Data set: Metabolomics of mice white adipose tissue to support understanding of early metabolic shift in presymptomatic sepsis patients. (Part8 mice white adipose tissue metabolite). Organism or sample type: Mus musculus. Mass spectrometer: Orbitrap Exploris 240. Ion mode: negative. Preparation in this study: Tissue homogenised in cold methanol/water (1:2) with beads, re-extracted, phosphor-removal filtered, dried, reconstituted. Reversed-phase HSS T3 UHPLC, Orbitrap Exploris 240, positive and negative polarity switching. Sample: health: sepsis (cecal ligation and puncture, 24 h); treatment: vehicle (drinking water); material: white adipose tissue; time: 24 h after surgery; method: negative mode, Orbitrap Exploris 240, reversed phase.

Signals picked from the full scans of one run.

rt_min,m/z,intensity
0.06,177.957,6.3e5
0.06,100.934,5.3e5
0.06,112.986,3.8e5
0.08,221.947,1.2e6
0.08,211.918,7.5e5
0.08,127.870,4.5e5
0.08,167.928,4.0e5
0.10,304.869,2.2e5
0.12,145.931,2.4e6
0.12,231.932,5.9e5
0.12,187.942,5.2e5
0.13,336.859,6.7e5
0.13,152.979,2.8e5
0.13,348.859,2.2e5
0.14,146.939,2.2e6
0.14,190.928,1.4e6
0.14,102.949,8.1e5
0.14,180.900,3.6e5
0.14,326.830,2.2e5
0.16,98.907,3.3e5
0.22,134.865,1.8e6
0.22,98.907,3.0e5
0.23,132.868,1.9e6
0.23,155.874,7.6e5
0.24,136.863,5.3e5
0.25,232.764,2.6e5
0.26,157.872,5.2e5
0.41,170.941,2.9e5
0.43,198.936,9.7e5
0.44,112.986,3.7e5
0.50,112.986,3.9e5
0.56,116.928,2.1e5
0.57,125.873,1.3e6
0.68,135.902,1.9e6
0.68,125.873,1.4e6
0.68,127.870,1.0e6
0.68,197.902,6.3e5
0.68,207.837,5.5e5
0.68,187.874,2.1e5
0.70,225.897,2.3e6
0.70,137.899,6.3e5
0.70,116.929,2.4e5
0.78,215.868,1.9e6
0.78,217.866,1.3e6
0.78,205.840,5.7e5
0.78,129.936,3.1e5
0.78,199.899,2.3e5
0.78,163.847,2.2e5
0.82,102.949,3.4e5
0.83,68.996,2.8e5
0.88,227.894,7.3e5
0.91,102.949,3.5e5
0.94,68.996,3.0e5
0.97,68.996,3.1e5
0.97,161.850,2.1e5
1.02,174.956,6.0e6
1.02,235.926,2.4e6
1.02,158.979,1.8e6
1.02,146.961,1.2e6
1.02,207.931,9.8e5
1.02,130.984,7.6e5
1.02,288.937,6.8e5
1.02,272.959,5.8e5
1.02,320.886,2.8e5
1.02,304.910,2.7e5
1.02,163.941,2.6e5
1.02,136.872,2.3e5
1.03,102.949,3.5e5
1.04,135.902,1.3e6
1.07,157.872,8.7e5
1.07,121.913,3.3e5
1.08,178.880,5.7e5
1.09,112.986,1.3e7
1.09,96.970,5.9e6
1.09,333.059,3.2e6
1.09,164.957,1.7e6
1.09,128.960,1.4e6
1.09,180.973,1.3e6
1.09,78.959,1.3e6
1.09,155.874,1.1e6
1.09,401.047,6.0e5
1.10,102.957,1.2e6
1.10,273.038,6.1e5
1.12,92.928,1.5e6
1.12,132.868,1.2e6
1.12,134.865,1.1e6
1.12,259.022,8.9e5
1.12,136.863,3.9e5
1.12,140.012,3.8e5
1.12,154.928,3.2e5
1.13,162.839,1.5e7
1.13,160.842,1.5e7
1.13,215.033,2.8e6
1.13,202.079,1.8e6
1.13,158.847,1.0e6
1.13,171.006,9.3e5
1.13,217.030,9.0e5
1.13,166.833,6.1e5
1.13,181.966,5.5e5
1.13,104.035,3.1e5
